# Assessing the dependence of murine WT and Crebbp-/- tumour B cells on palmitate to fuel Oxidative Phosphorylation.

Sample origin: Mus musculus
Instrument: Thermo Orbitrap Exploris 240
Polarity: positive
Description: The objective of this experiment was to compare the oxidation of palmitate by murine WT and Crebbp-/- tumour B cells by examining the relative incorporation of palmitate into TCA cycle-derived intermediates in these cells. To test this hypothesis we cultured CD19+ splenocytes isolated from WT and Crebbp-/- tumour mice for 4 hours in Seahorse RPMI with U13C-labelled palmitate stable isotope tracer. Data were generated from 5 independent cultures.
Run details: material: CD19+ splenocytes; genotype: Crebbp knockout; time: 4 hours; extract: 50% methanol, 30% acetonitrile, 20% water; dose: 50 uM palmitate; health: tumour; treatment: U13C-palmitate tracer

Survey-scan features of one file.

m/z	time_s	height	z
210.079	256	5.4e4	-
188.201	257	2.8e5	1
408.369	257	6.6e4	-
444.270	258	6.0e4	-
146.082	258	5.6e4	-
219.098	259	1.8e5	-
371.218	259	6.0e4	-
759.223	261	5.4e4	-
87.100	261	7.5e4	-
281.211	261	5.6e4	-
98.071	263	1.0e6	-
101.071	263	3.3e5	-
283.274	263	1.8e5	-
140.082	263	9.8e4	-
111.092	263	6.0e4	-
527.157	264	5.6e4	-
194.084	265	1.0e6	-
204.116	265	3.0e5	-
536.141	265	8.1e4	-
216.098	266	3.5e5	1
182.084	266	1.4e5	-
204.113	266	1.0e5	-
211.169	266	8.3e4	-
179.005	267	8.4e4	-
166.975	267	6.6e4	-
212.139	267	6.4e4	-
570.458	267	5.6e4	-
85.076	268	1.1e6	-
98.071	268	9.9e5	-
103.087	268	6.0e5	-
101.071	268	2.6e5	-
162.076	269	5.0e5	-
104.107	269	7.4e4	-
145.050	269	6.2e4	-
204.117	270	4.1e5	-
204.129	270	4.1e5	-
242.158	270	5.8e4	-
204.110	270	5.5e4	-
205.120	271	2.2e5	-
241.216	271	9.7e4	-
85.029	271	9.5e4	-
207.127	271	8.1e4	-
199.097	272	6.5e4	-
363.192	272	6.2e4	-
277.199	272	6.0e4	-
118.083	273	1.7e5	-
401.195	273	5.4e4	-
147.092	274	9.3e5	-
85.076	274	8.0e5	-
103.087	274	6.0e5	-
98.071	274	3.0e5	-
101.071	274	2.3e5	-
127.073	274	6.5e4	-
295.227	274	6.1e4	-
316.069	275	8.7e4	-
261.121	275	5.9e4	-
211.133	275	5.6e4	-
210.079	275	5.5e4	-
605.134	275	5.5e4	-
215.094	275	1.7e5	-
394.046	275	1.0e5	-
206.133	276	2.0e5	-
212.143	276	8.3e4	-
380.337	276	7.0e4	-
164.143	277	7.0e5	-
122.097	277	6.2e5	-
120.091	277	2.2e5	-
189.087	277	1.1e5	-
242.223	277	7.9e4	-
175.133	277	6.2e4	-
191.094	278	7.2e4	-
686.201	278	6.5e4	-
114.066	278	5.4e4	-
186.124	279	6.9e5	-
444.270	279	6.8e4	-
120.093	279	6.5e4	-
251.201	279	5.5e4	-
514.313	280	3.6e5	1
119.083	280	2.0e5	-
235.165	280	1.0e5	-
118.089	281	4.8e5	-
338.156	281	1.8e5	-
118.090	282	2.5e5	-
370.234	282	2.4e5	-
118.091	282	1.1e5	-
118.104	282	9.8e4	-
118.069	282	9.6e4	-
371.218	282	7.1e4	-
194.085	283	1.0e6	-
235.092	283	2.8e5	-
227.200	283	8.1e4	-
163.133	283	8.0e4	-
366.187	284	4.8e5	1
343.190	284	4.3e5	1
273.048	284	8.7e4	-
226.993	284	6.1e4	-
251.091	284	5.5e4	-
257.074	285	3.4e5	-
329.005	285	9.7e4	-
111.092	285	5.8e4	-
103.050	286	2.2e5	-
468.162	286	8.0e4	-
217.082	286	7.8e4	-
224.092	286	6.0e4	-
290.072	286	5.4e4	-
85.076	287	4.1e5	-
103.087	287	2.8e5	-
252.119	287	1.1e5	-
327.008	287	1.0e5	-
225.148	287	5.9e4	-
316.285	289	5.8e4	-
186.124	289	6.6e5	-
212.089	293	3.3e5	-
339.170	294	1.1e5	-
133.032	295	3.7e5	-
361.146	295	3.1e5	-
359.327	295	6.5e4	-
194.085	296	1.1e6	-
230.118	296	5.5e4	-
104.053	297	2.1e5	-
532.269	297	1.2e5	1
195.113	298	5.8e4	-
212.088	301	3.5e5	-
186.124	303	6.9e5	-
212.107	303	9.1e4	-
176.128	304	1.4e5	-
82.053	304	8.8e4	-
645.127	304	7.5e4	-
103.087	305	9.7e5	-
98.071	305	6.1e5	-
124.087	305	2.6e5	-
101.071	305	2.0e5	-
87.055	305	7.7e4	-
140.082	305	5.8e4	-
467.147	306	5.8e4	-
123.055	307	1.7e5	-
197.154	309	5.8e4	-
215.094	310	1.9e5	1
139.050	311	4.7e5	1
627.116	311	1.3e5	-
212.137	311	7.3e4	-
138.055	312	1.5e5	-
405.199	313	2.6e5	-
416.185	314	5.7e5	1
201.112	314	5.7e4	-
194.085	315	1.1e6	-
159.092	315	7.6e4	-
149.023	316	6.1e4	-
98.071	317	1.0e6	-
124.087	317	4.2e5	-
101.071	317	3.0e5	-
126.103	317	2.5e5	-
128.082	317	2.3e5	-
87.055	317	7.7e4	-
119.070	317	5.9e4	-
309.181	317	5.6e4	-
147.092	319	7.9e5	-
175.123	320	1.1e6	-
186.124	320	8.4e5	-
405.191	320	6.7e4	-
382.201	321	6.7e5	-
166.086	321	2.4e5	-
215.094	322	2.2e5	-
425.179	324	3.7e5	-
486.281	324	1.8e5	-
315.159	325	9.9e5	1
204.123	325	7.2e5	-
455.181	325	3.3e5	1
206.130	325	2.1e5	-
212.033	325	5.7e4	-
285.185	325	5.4e4	-
147.092	326	6.5e5	-
244.093	326	2.9e5	1
657.256	326	1.1e5	-
136.087	326	7.9e4	-
281.150	326	6.7e4	-
413.683	326	6.4e4	-
112.051	328	1.1e5	-
406.203	328	6.5e4	-
641.685	329	7.2e4	-
194.118	330	1.0e6	-
175.123	330	9.3e5	-
127.050	330	6.2e5	-
550.709	330	2.1e5	-
256.059	330	7.2e4	-
317.171	330	5.6e4	-
152.047	331	9.9e4	-
342.202	331	6.7e4	-
317.154	331	6.2e4	-
383.205	332	1.2e5	-
261.145	332	8.4e4	-
175.071	332	6.3e4	-
425.188	333	8.7e4	-
315.301	334	1.1e5	-
434.167	334	6.3e4	-
446.169	335	2.4e5	1
405.173	335	1.2e5	-
212.052	335	1.1e5	-
127.050	336	1.1e6	1
193.118	336	3.3e5	-
216.066	336	7.8e4	-
253.216	336	5.9e4	-
212.088	337	5.0e5	-
235.080	337	2.9e5	-
113.090	337	2.1e5	-
401.195	339	8.4e4	-
329.174	340	6.1e4	-
186.124	341	8.1e5	-
125.130	342	8.7e5	1
116.071	342	4.9e5	-
679.250	342	9.2e4	-
468.162	343	3.8e5	1
150.128	343	3.5e5	-
103.050	343	2.3e5	-
235.093	343	1.9e5	-
92.071	343	7.1e4	-
176.092	343	6.0e4	-
174.112	343	5.9e4	-
166.072	344	2.0e5	-
290.072	344	7.1e4	-
217.082	344	5.5e4	-
360.222	345	5.6e5	1
257.074	345	5.6e5	-
250.051	345	5.1e5	-
72.081	345	4.1e5	-
195.088	345	2.2e5	-
340.123	345	1.2e5	-
338.156	345	8.4e4	-
500.297	345	8.3e4	-
352.171	345	5.9e4	-
125.130	345	1.2e6	-
186.124	345	8.8e5	-
147.092	345	6.7e5	-
394.190	345	1.7e5	-
422.185	345	1.4e5	-
196.097	345	1.3e5	-
273.048	345	1.1e5	-
438.179	345	1.0e5	-
167.163	345	7.9e4	-
126.156	345	7.3e4	-
170.100	345	5.7e4	-
384.214	345	5.7e4	-
267.174	345	5.6e4	-
529.336	345	5.4e4	-
337.224	346	1.0e6	1
128.141	346	4.0e5	-
280.121	346	4.0e5	1
364.268	346	2.3e5	-
380.174	346	2.1e5	-
461.139	346	1.4e5	-
336.148	346	1.4e5	-
615.262	346	1.3e5	1
173.092	346	9.0e4	-
439.211	346	8.1e4	-
341.174	346	7.7e4	-
340.619	346	6.6e4	-
187.097	346	6.6e4	-
508.347	347	9.2e5	1
578.275	347	3.1e5	-
79.125	347	2.3e5	-
168.069	347	2.0e5	-
127.134	347	2.0e5	-
365.252	347	1.5e5	-
385.197	347	1.3e5	-
505.222	347	1.3e5	-
421.200	347	1.2e5	-
506.205	347	9.8e4	-
410.184	347	9.0e4	-
226.994	347	8.5e4	-
438.305	347	8.1e4	-
164.074	347	7.6e4	-
204.114	347	7.4e4	-
201.112	347	6.5e4	-
659.288	347	6.1e4	-
168.087	347	5.9e4	-
251.054	347	5.6e4	-
207.065	347	5.5e4	-
245.113	347	5.5e4	-
492.237	347	5.5e4	-
118.077	348	2.1e5	-
130.086	348	1.9e5	-
396.169	348	1.0e5	-
326.160	348	6.6e4	-
415.202	348	6.5e4	-
203.085	348	6.3e4	-
176.128	349	3.4e5	-
658.248	349	1.1e5	-
375.162	349	9.4e4	-
406.223	349	7.3e4	-
149.023	349	5.7e4	-
272.222	349	5.6e4	-
186.124	350	8.2e5	-
126.140	350	3.7e5	-
126.140	350	2.6e5	-
447.161	350	1.5e5	-
126.142	350	1.5e5	-
85.076	350	1.3e5	-
381.188	350	6.4e4	-
196.080	351	1.5e5	-
198.124	351	1.1e5	-
579.278	351	9.1e4	-
279.159	351	8.7e4	-
194.102	351	7.3e4	-
192.159	351	7.0e4	-
164.143	352	5.4e5	-
125.071	352	7.2e4	-
212.118	352	6.6e4	-
277.199	352	6.6e4	-
547.701	352	6.0e4	-
551.708	352	5.9e4	-
175.123	353	8.7e5	-
190.107	353	3.5e5	-
147.076	353	6.6e4	-
195.113	353	6.0e4	-
133.079	353	5.7e4	-
271.227	353	5.5e4	-
240.109	354	1.0e5	-
212.076	354	6.0e4	-
97.991	354	5.9e4	-
117.068	355	6.1e4	-
120.084	356	8.4e5	-
212.088	356	5.5e5	-
121.087	356	2.9e5	-
192.123	356	6.2e4	-
230.102	356	5.8e4	-
468.390	357	6.0e4	-
186.124	359	9.3e5	-
309.148	360	2.3e5	-
686.201	360	6.4e4	-
212.143	361	8.0e4	-
442.157	361	7.5e4	-
321.181	361	5.8e4	-
329.165	362	6.8e5	-
498.281	362	4.8e5	1
416.028	362	1.9e5	-
336.613	362	1.1e5	-
506.348	362	8.3e4	-
231.134	363	5.3e5	-
226.995	363	7.9e4	-
328.156	363	7.7e4	-
160.035	363	6.6e4	-
656.754	363	6.5e4	-
212.053	363	6.5e4	-
186.124	364	9.4e5	-
117.068	364	6.7e5	-
213.123	364	4.6e5	-
116.053	364	2.6e5	-
73.075	364	2.0e5	-
536.141	364	8.7e4	-
243.134	364	8.1e4	-
288.600	364	7.5e4	-
143.082	364	6.7e4	-
114.066	364	6.0e4	-
428.240	364	5.8e4	-
74.079	364	5.8e4	-
121.087	365	1.3e6	-
116.073	365	1.3e6	-
339.621	365	3.7e5	-
331.172	365	2.3e5	-
445.667	365	1.5e5	-
157.097	365	1.5e5	-
371.123	365	1.3e5	-
355.187	365	1.1e5	-
185.092	365	6.8e4	-
97.040	365	6.8e4	-
492.238	365	6.3e4	-
408.369	365	5.9e4	-
394.144	365	5.4e4	-
175.123	366	8.4e5	-
282.120	366	3.4e5	1
116.088	366	2.8e5	-
330.169	366	2.8e5	-
551.210	366	1.1e5	-
405.136	366	9.8e4	-
430.597	366	9.0e4	-
332.175	366	9.0e4	-
232.137	366	8.5e4	-
867.341	366	7.3e4	-
216.066	366	6.8e4	-
163.133	366	6.7e4	-
451.244	366	5.9e4	-
386.181	366	5.6e4	-
329.280	366	5.5e4	-
116.074	367	6.1e5	-
160.097	367	3.1e5	-
194.048	367	1.1e5	-
283.132	367	6.4e4	-
423.174	367	5.4e4	-
251.103	368	8.5e4	-
213.185	368	5.7e4	-
104.107	368	5.4e4	-
354.202	369	8.0e4	-
175.133	369	6.3e4	-
838.204	369	5.6e4	-
130.159	370	1.1e5	-
249.123	370	8.9e4	-
240.171	370	7.2e4	-
579.688	370	7.0e4	-
184.097	370	5.4e4	-
215.158	371	6.2e4	-
